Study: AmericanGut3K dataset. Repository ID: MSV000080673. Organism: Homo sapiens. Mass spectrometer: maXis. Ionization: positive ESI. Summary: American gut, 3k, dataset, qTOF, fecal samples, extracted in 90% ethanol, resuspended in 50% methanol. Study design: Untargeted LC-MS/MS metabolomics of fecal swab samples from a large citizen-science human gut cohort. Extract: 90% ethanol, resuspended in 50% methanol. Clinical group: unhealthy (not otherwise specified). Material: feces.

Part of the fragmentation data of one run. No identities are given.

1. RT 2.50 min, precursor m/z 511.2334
130.0432 5
171.0915 5
183.0758 24
211.0274 5
240.9897 5
270.9616 7
290.0195 5
312.9925 6
319.0582 6
320.9852 7
321.2177 5
328.1978 6
349.1838 50
350.1846 11
381.1559 6
396.0773 6
415.8533 6
511.2368 100

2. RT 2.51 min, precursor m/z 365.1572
305.1551 8
363.1618 100
365.1569 14

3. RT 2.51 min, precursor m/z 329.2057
87.0418 4
89.0584 88
90.0613 5
133.0843 87
134.0889 6
177.1105 37
178.1118 5
221.1364 8
239.1485 6
283.1730 9
327.1994 100

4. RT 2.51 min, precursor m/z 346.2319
89.0583 40
90.0634 3
133.0845 38
134.0875 5
177.1105 16
178.1126 2
221.1368 5
239.1473 3
283.1740 2
327.2000 100
328.2030 25
329.2063 7
344.2296 6

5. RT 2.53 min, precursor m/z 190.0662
79.0105 4
103.0400 2
115.0062 5
126.0438 5
137.1251 2
139.0496 16
142.9147 4
145.0180 2
148.0521 8
155.0527 3
159.0279 3
161.0640 45
162.0630 3
163.0243 6
167.0636 2
181.0356 3
187.0245 2
190.0669 100

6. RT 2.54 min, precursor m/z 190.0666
113.0348 5
126.0425 6
138.9809 10
139.0497 4
145.0117 10
146.0363 5
154.0586 5
161.0648 23
163.0269 3
166.9307 4
167.9795 4
187.0261 4
190.0657 100

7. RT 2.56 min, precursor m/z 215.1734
86.0942 18
91.0507 6
141.1353 5
142.1192 32
149.9453 7
154.0275 6
158.0257 6
159.1472 72
161.1494 4
178.0639 8
184.9076 5
197.1577 6
215.1747 100

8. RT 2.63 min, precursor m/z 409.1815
131.0372 1
149.1698 1
161.1248 1
182.0566 1
185.0347 1
207.0854 1
213.0754 3
219.0128 1
277.0943 1
286.1678 1
299.0124 1
321.1235 1
323.1933 1
349.0746 1
349.1646 1
349.1875 1
407.1871 12
409.1814 100

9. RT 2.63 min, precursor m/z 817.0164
163.0119 5
223.0124 3
238.9834 8
240.9780 4
319.0007 4
415.9864 3
416.9929 8
417.4953 3
417.9972 6
418.4951 4
418.9521 6
419.0015 100
420.0058 14
421.0004 64
422.0052 6
422.9986 18
423.9964 3
616.5148 3

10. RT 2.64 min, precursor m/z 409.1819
349.1816 10
407.1873 100
409.1822 22

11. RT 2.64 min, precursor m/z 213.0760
84.9593 7
85.0272 18
117.0402 10
117.0642 8
139.0490 14
147.0376 7
148.0550 20
152.0613 17
161.0645 52
162.0700 10
163.0316 12
174.0746 9
183.0773 100
189.0347 16
191.0630 16
205.0135 22
207.0546 8
213.0786 74

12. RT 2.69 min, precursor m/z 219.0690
102.0001 3
120.0223 3
123.1126 3
133.0138 3
137.0338 3
139.0517 7
146.0395 9
155.0441 6
159.0313 4
161.0622 11
168.0525 22
179.0440 3
181.0595 8
190.0672 25
192.0654 3
195.0529 3
196.0636 4
219.0701 100

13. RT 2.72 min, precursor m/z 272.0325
92.0479 16
108.0428 20
116.0264 6
156.0098 100
157.0125 8
158.0063 4
272.0319 6

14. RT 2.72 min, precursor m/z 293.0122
121.0988 8
123.1139 11
168.0829 11
173.0081 12
177.0200 8
181.0826 7
195.0408 13
202.0960 6
202.1107 7
223.0526 8
226.9444 8
240.1020 8
241.0441 6
249.0441 11
263.1276 8
272.0544 10
291.0844 10
293.0156 100

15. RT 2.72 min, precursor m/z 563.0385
156.0089 12
228.0852 5
249.0694 5
271.0302 16
273.0306 5
291.7848 5
292.8678 5
293.0125 100
293.9991 5
295.0059 13
327.9751 7
344.9952 5
420.0069 5
425.5168 5
435.0281 5
478.0691 4
481.2563 12
483.9128 5

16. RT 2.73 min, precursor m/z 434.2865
89.0587 37
133.0845 38
177.1105 20
221.1363 6
265.1608 2
283.1750 2
327.1975 3
371.2274 3
415.2531 100
416.2563 22
417.2590 5
432.2798 30

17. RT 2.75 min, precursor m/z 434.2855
89.0585 39
133.0846 38
134.0871 3
177.1107 21
221.1371 7
227.1035 6
265.1626 3
309.1894 2
327.1998 3
371.2275 3
415.2529 100
416.2571 21
417.2581 5
432.2799 30

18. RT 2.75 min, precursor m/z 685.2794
89.0568 14
133.0836 11
134.0883 5
156.0088 10
177.1120 5
178.1187 3
189.0531 3
218.1070 2
221.1409 2
271.0389 5
283.1789 4
356.1047 2
397.2483 3
415.2540 100
416.2595 20
417.2632 3
469.1711 2

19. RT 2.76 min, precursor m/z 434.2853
89.0584 35
133.0843 37
134.0886 2
177.1107 20
221.1369 6
227.1032 5
265.1631 3
327.2000 3
371.2261 4
415.2528 100
416.2566 20
417.2589 4
432.2791 29

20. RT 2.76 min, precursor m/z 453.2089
393.2073 12
394.2098 3
451.2143 100
453.2108 20

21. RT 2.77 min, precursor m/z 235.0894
113.1443 9
139.0472 11
147.0355 23
148.0549 21
152.0569 12
161.0644 48
163.0304 10
173.0510 11
179.0031 21
182.0624 16
183.0758 24
189.0442 12
204.0706 11
205.0107 11
205.0893 22
207.0161 16
213.0720 28
235.0871 100

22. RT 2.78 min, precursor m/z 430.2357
87.0426 5
89.0585 43
103.0375 21
131.0695 3
133.0843 48
134.0876 3
147.0640 5
175.0949 4
177.1111 25
191.0892 3
221.1361 7
235.1165 3
265.1641 3
327.1996 2
371.2268 3
415.2530 100
416.2563 12
430.2339 3

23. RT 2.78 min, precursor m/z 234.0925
139.0492 9
146.0401 6
147.0353 4
155.0462 3
159.0491 4
161.0641 21
163.0242 3
168.0530 8
174.0725 5
181.0623 3
183.0765 19
189.0419 6
190.0715 3
200.0089 2
205.0874 15
207.0535 4
212.0815 4
234.0921 100

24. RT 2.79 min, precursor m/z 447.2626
87.0426 10
89.0582 25
103.0374 43
131.0686 5
133.0843 30
147.0640 8
177.1100 15
191.0892 8
207.1227 3
221.1351 6
235.1159 8
383.2251 4
393.2088 19
411.2233 4
429.2317 100
430.2359 24
431.2386 4
447.2607 12

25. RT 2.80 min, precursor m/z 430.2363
87.0428 9
89.0584 54
103.0374 38
131.0683 7
133.0843 70
134.0875 4
147.0634 9
175.0938 8
177.1104 31
191.0892 7
221.1355 11
235.1179 9
265.1632 4
327.2010 5
371.2280 5
415.2525 100
416.2543 16
430.2366 7

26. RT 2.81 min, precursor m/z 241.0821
115.0187 2
117.0365 5
135.0455 2
139.0488 4
146.0410 7
155.0482 4
159.0466 5
161.0623 21
168.0543 12
181.0642 17
190.0664 7
197.0152 2
198.8591 3
203.0579 9
212.0796 15
218.0794 7
233.0652 4
241.0835 100

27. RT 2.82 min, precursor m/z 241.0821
115.0042 5
137.0349 4
137.1001 4
139.0505 4
146.0396 19
149.0225 5
152.0548 5
159.0443 6
161.0624 13
168.0545 26
177.0416 4
177.0593 3
181.0624 8
190.0675 9
203.0739 9
212.0812 8
218.0805 8
241.0836 100

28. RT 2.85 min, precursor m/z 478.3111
87.0423 3
89.0585 49
90.0621 3
133.0844 48
134.0876 3
177.1103 24
178.1145 2
221.1367 8
249.1157 7
265.1635 5
309.1878 3
371.2249 3
415.2531 3
459.2791 100
460.2822 22
461.2838 4
476.3056 50
478.3107 3

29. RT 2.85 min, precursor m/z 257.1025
124.0247 8
135.0280 6
138.0317 15
140.0082 6
142.9799 7
146.0271 10
147.0366 58
148.0402 18
160.0447 33
182.0541 15
187.0361 7
204.0687 32
205.0114 39
205.0781 11
235.0864 12
239.1492 7
249.0380 14
257.1023 100

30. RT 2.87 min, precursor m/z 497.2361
437.2357 11
438.2395 3
495.2406 100
497.2370 14

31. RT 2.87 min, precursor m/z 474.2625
87.0425 4
89.0584 36
103.0375 11
131.0685 2
133.0843 43
147.0641 2
175.0954 2
177.1109 22
191.0895 2
221.1364 8
265.1634 4
309.1897 2
353.2157 2
371.2278 2
415.2537 3
459.2795 100
460.2819 14
474.2604 2

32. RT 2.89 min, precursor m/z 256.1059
139.0520 9
146.0415 26
152.0599 8
159.0426 7
161.0650 12
163.0261 6
168.0510 8
174.0729 7
183.0775 20
196.0788 7
203.0682 10
204.0691 6
205.0901 8
226.0868 6
227.1032 17
233.0663 8
251.0842 7
256.1046 100

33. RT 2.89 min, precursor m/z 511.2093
393.2083 5
451.2149 15
452.2181 3
509.2202 100
511.2138 23

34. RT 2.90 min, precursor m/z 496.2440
437.2348 65
438.2381 12
439.2412 3
496.2435 100

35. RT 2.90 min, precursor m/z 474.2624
87.0428 8
89.0586 52
103.0376 27
131.0677 4
133.0843 58
134.0884 4
147.0637 9
175.0943 4
177.1108 32
191.0898 6
221.1365 12
235.1178 7
265.1618 5
309.1893 4
415.2497 5
459.2802 100
460.2839 13
474.2625 6

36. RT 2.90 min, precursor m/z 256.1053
138.0499 5
139.0524 10
146.0399 8
152.0598 7
159.0443 5
161.0638 25
163.0366 4
168.0515 13
173.0689 5
174.0708 15
183.0766 13
189.0369 4
205.0880 18
207.0487 6
227.1008 6
249.0393 4
251.0809 5
256.1067 100

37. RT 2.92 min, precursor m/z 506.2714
87.0434 6
89.0584 12
103.0375 88
103.0734 5
133.0837 13
147.0641 17
191.0902 20
235.1161 21
279.1432 9
323.1678 7
393.2090 18
441.2338 17
451.2150 60
452.2171 8
487.2383 64
488.2432 15
504.2650 100
506.2662 5

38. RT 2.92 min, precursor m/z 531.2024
103.0369 2
191.0931 3
203.0930 2
205.0921 2
283.1132 2
427.2110 2
447.0577 2
455.1966 3
473.2013 33
473.2664 3
474.2008 3
475.1876 2
487.2060 2
489.0244 2
497.2289 3
511.1889 3
528.3029 8
531.2025 100

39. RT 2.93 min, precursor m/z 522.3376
87.0427 3
89.0584 42
131.0683 2
133.0846 44
134.0880 2
177.1102 19
178.1149 2
221.1373 7
265.1627 5
271.1285 3
309.1887 4
415.2526 2
459.2766 3
503.3055 100
504.3087 23
505.3114 5
520.3320 92
522.3401 5

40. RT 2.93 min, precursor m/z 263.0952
139.0529 9
144.0795 5
146.0396 18
159.0421 5
166.0777 7
168.0521 8
181.0366 5
181.0650 13
183.0848 5
189.0415 7
190.0651 4
203.0770 8
225.0869 5
233.0693 6
234.0884 13
240.0905 12
261.1337 5
263.0948 100

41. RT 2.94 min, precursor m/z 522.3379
87.0429 3
89.0584 42
90.0617 2
133.0842 43
134.0880 3
177.1107 20
221.1368 8
265.1626 4
271.1295 4
309.1891 3
353.2156 2
415.2532 2
459.2792 3
503.3061 100
504.3087 23
505.3110 6
520.3320 93
522.3367 5

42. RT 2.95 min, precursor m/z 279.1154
89.0609 10
120.0788 23
138.0294 30
147.0366 52
160.0445 50
160.9857 10
175.0470 14
183.0566 11
189.0454 11
204.0728 24
222.0245 11
226.0798 15
235.0851 15
248.0425 13
249.0420 42
250.0441 13
257.0961 11
279.1164 100

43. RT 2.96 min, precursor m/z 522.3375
87.0428 3
89.0584 43
131.0681 2
133.0845 47
134.0886 3
177.1105 23
221.1362 6
265.1624 4
309.1892 4
327.2007 2
415.2522 2
459.2793 3
503.3055 100
504.3086 24
505.3119 5
520.3322 97
522.3386 5

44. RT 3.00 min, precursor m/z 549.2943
87.0427 9
89.0583 74
103.0374 18
131.0675 6
133.0844 90
134.0876 6
175.0944 4
177.1105 49
178.1139 4
221.1367 19
265.1634 9
309.1895 7
353.2139 4
495.2409 13
503.3055 6
531.2650 12
547.3322 100
549.2929 10

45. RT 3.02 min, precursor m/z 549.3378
87.0425 6
89.0585 72
103.0376 4
131.0691 5
133.0845 91
134.0882 6
175.0948 5
177.1106 51
178.1137 5
221.1364 17
265.1634 9
309.1889 7
353.2166 5
459.2776 4
495.2400 4
503.3061 5
547.3319 100
549.3369 5

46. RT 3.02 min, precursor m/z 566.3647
87.0431 3
89.0582 32
131.0686 2
133.0844 34
134.0873 3
177.1107 15
221.1367 5
265.1637 3
293.1410 3
309.1882 2
547.3318 63
548.3351 15
549.3372 4
564.3588 100
566.3632 6

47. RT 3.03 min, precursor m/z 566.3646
87.0428 2
89.0586 31
133.0845 33
134.0877 2
177.1105 14
221.1367 4
265.1626 3
309.1888 3
547.3320 65
548.3350 16
549.3361 4
564.3586 100
566.3656 5

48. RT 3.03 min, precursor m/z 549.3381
87.0424 8
89.0583 75
90.0623 3
103.0378 4
131.0683 6
133.0844 88
134.0877 7
175.0941 5
177.1104 52
178.1138 4
221.1368 19
265.1634 10
309.1892 7
353.2159 4
459.2807 5
503.3058 5
547.3317 100
549.3383 5

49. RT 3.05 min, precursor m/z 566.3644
89.0583 27
133.0844 31
134.0875 2
177.1101 12
221.1366 4
265.1625 2
309.1877 2
547.3324 60
548.3346 15
549.3384 4
564.3587 100
566.3644 7

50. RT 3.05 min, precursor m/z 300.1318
121.0231 5
146.0408 20
159.0492 18
160.0446 11
161.0630 7
168.0612 8
183.0796 9
196.0884 10
203.0742 7
205.0908 16
225.0863 9
227.1067 12
242.1729 5
247.0895 6
249.1165 12
251.0796 14
271.1246 7
300.1321 100

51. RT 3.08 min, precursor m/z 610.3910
87.0430 2
89.0585 27
133.0845 30
134.0881 2
177.1106 11
221.1368 3
265.1626 2
591.3589 44
592.3609 12
593.3643 3
608.3856 100
610.3917 7

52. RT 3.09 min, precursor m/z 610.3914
87.0428 2
89.0584 30
133.0845 32
134.0883 2
177.1106 12
221.1367 3
591.3587 45
592.3611 13
593.3614 2
608.3853 100
610.3900 6

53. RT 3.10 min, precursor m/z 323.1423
89.0589 17
130.0661 16
138.0311 50
147.0377 56
159.0548 22
181.0598 23
182.0547 30
183.0640 20
197.0479 19
204.0744 34
205.0113 28
217.8242 17
235.0890 20
264.0404 18
291.1269 20
293.1427 18
301.1288 25
323.1417 100

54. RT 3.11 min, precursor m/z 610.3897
87.0426 3
89.0584 26
133.0844 28
177.1109 9
221.1365 3
591.3580 44
592.3620 12
593.3610 2
608.3849 100
610.3903 7

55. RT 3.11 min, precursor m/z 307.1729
89.0589 100
90.0611 23
91.0793 20
122.0598 16
133.0813 43
136.0749 18
139.0525 17
144.0751 76
146.0392 15
166.0857 45
174.0706 17
177.1082 30
181.0322 15
217.0907 20
233.0644 17
258.0916 16
260.0156 16
263.1013 23

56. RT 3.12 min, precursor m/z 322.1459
103.0368 12
133.0800 11
138.0319 15
145.0205 15
147.0415 19
159.0137 11
159.0490 25
168.0493 15
183.0755 10
189.0381 18
203.0661 13
205.0900 23
207.0481 15
218.1023 10
240.1111 16
251.0739 12
277.0996 16
322.1470 100

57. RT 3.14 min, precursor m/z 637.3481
87.0425 8
89.0583 69
103.0375 31
131.0685 8
133.0844 80
134.0886 8
147.0640 11
175.0962 7
177.1101 45
221.1364 12
265.1634 9
309.1906 7
397.2425 5
525.2903 8
583.2947 31
619.3162 13
635.3846 100
637.3483 23

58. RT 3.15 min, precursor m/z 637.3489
87.0426 9
89.0583 58
103.0373 15
131.0694 6
133.0843 74
134.0889 5
175.0952 8
177.1104 41
221.1373 15
265.1650 10
309.1899 6
353.2175 5
397.2400 4
525.2892 6
583.2941 14
619.3149 5
635.3860 100
637.3524 11

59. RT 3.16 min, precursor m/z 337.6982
89.0583 100
133.0846 45
144.0750 42
166.0894 70
177.1097 24
188.1022 20
189.0409 25
207.0517 30
210.1164 14
218.0980 18
232.1274 17
233.0704 50
240.1093 17
251.0779 17
277.0954 32
315.1554 46
321.1212 17
329.1877 26

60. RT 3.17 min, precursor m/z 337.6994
89.0581 100
133.0844 42
144.0756 60
163.0273 17
166.0892 48
177.1105 20
188.1028 37
207.0528 26
210.1149 28
218.0977 16
232.1254 23
233.0678 24
251.0805 23
254.1404 20
277.0925 20
315.1597 32
329.1853 45
329.6826 14

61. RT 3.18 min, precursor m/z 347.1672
144.0809 6
158.0695 4
166.0858 7
182.0859 8
196.0958 4
198.0842 8
223.0832 5
225.0969 9
251.0796 8
252.0916 4
253.0908 8
257.1284 7
258.1349 7
285.1175 6
301.1198 8
302.1190 4
345.1399 9
347.1681 100

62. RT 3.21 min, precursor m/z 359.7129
89.0590 100
133.0846 70
144.0749 42
166.0881 58
177.1122 26
188.1019 38
196.0838 8
207.0528 11
210.1171 23
221.1385 10
232.1302 15
233.0646 10
251.0802 10
254.1410 16
277.0948 11
337.1676 15
340.7125 9
351.1996 39

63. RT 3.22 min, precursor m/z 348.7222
80.0534 11
87.0417 7
89.0580 100
102.0661 17
124.0806 14
133.0847 84
144.0756 19
146.0929 6
155.0981 24
166.0877 15
177.1109 54
188.1022 11
199.1256 13
219.1213 5
221.1396 22
243.1481 5
340.2062 13
347.1647 12

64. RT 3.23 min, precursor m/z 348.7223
80.0535 8
87.0421 11
89.0580 100
102.0652 11
124.0791 19
133.0847 93
144.0763 24
146.0923 7
155.0962 27
164.1032 8
166.0903 18
177.1108 54
188.1022 10
199.1244 16
221.1357 27
309.1859 7
340.2073 10
347.1670 9

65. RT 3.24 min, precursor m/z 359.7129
87.0439 8
89.0583 100
103.0369 9
133.0841 74
144.0749 63
166.0877 79
173.0789 12
177.1120 30
188.1012 59
210.1146 42
221.1392 11
232.1292 23
251.0766 12
254.1410 15
276.1563 13
277.0927 10
351.2000 68
351.7023 18

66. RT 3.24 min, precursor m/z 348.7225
80.0530 6
87.0426 10
89.0585 100
102.0658 9
103.0375 25
103.0740 14
124.0797 31
133.0848 60
144.0766 9
146.0892 5
155.0942 13
166.0870 15
168.1072 12
177.1100 54
188.1065 8
199.1281 13
210.1138 7
221.1379 20

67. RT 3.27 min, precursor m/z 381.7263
89.0583 100
133.0840 78
144.0754 42
166.0892 48
175.0982 7
177.1092 26
178.1168 6
188.1021 55
210.1149 29
221.1387 10
232.1282 30
254.1407 9
276.1530 7
359.1845 10
362.7251 14
363.2272 7
373.2132 64
373.7140 22

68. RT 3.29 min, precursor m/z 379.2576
87.0399 11
89.0578 100
133.0828 75
144.0766 18
166.0913 34
177.1118 14
188.1040 27
199.1261 14
210.1168 21
217.0947 12
221.1398 20
243.1492 14
362.2267 42
362.7233 22
373.2063 20
376.6756 11
377.1604 14
377.6687 11

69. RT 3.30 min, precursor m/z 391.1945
89.0583 5
103.0381 4
133.0823 19
144.0750 6
166.0878 7
177.1118 6
188.1057 10
195.0910 8
210.1160 4
217.1080 4
239.1061 5
317.1554 4
340.0159 4
369.2036 4
388.6834 5
389.1785 6
389.2124 4
391.1949 100

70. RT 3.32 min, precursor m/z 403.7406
89.0579 100
133.0841 84
144.0756 23
166.0884 47
177.1102 42
188.1035 35
199.1261 17
210.1130 24
221.1383 10
232.1300 21
233.0738 10
254.1418 11
276.1534 14
381.1964 13
384.2360 22
384.7284 15
395.2257 70
395.7296 21

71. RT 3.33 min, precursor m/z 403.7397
89.0584 100
133.0850 69
144.0766 31
155.0982 8
166.0879 59
177.1102 52
188.1014 39
210.1137 38
221.1366 18
232.1253 13
243.1511 10
254.1405 24
276.1557 9
384.2341 15
384.7409 10
395.2268 64
395.7255 24
396.2268 6

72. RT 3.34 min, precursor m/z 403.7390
89.0583 100
90.0629 13
133.0844 96
134.0877 10
144.0757 49
166.0887 40
177.1111 39
188.1026 65
199.1241 15
210.1133 32
221.1392 8
232.1290 22
254.1387 10
265.1638 10
373.2107 11
384.2318 27
395.2279 61
395.7291 31

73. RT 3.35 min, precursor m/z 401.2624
87.0426 15
89.0583 100
103.0359 17
133.0843 72
144.0752 22
155.0975 17
166.0905 31
177.1105 48
188.1021 39
199.1255 18
221.1318 15
243.1486 16
254.1415 23
277.0977 14
384.2342 38
395.2299 25
398.6891 17
399.1871 33

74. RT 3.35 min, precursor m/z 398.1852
89.0568 32
102.0662 11
103.0355 14
124.0817 9
133.0836 23
144.0755 8
166.0768 9
166.0872 10
167.0894 7
173.0788 14
177.1064 7
188.1035 17
221.1348 12
265.1657 9
284.1790 12
384.2381 19
396.1826 13
398.1826 100
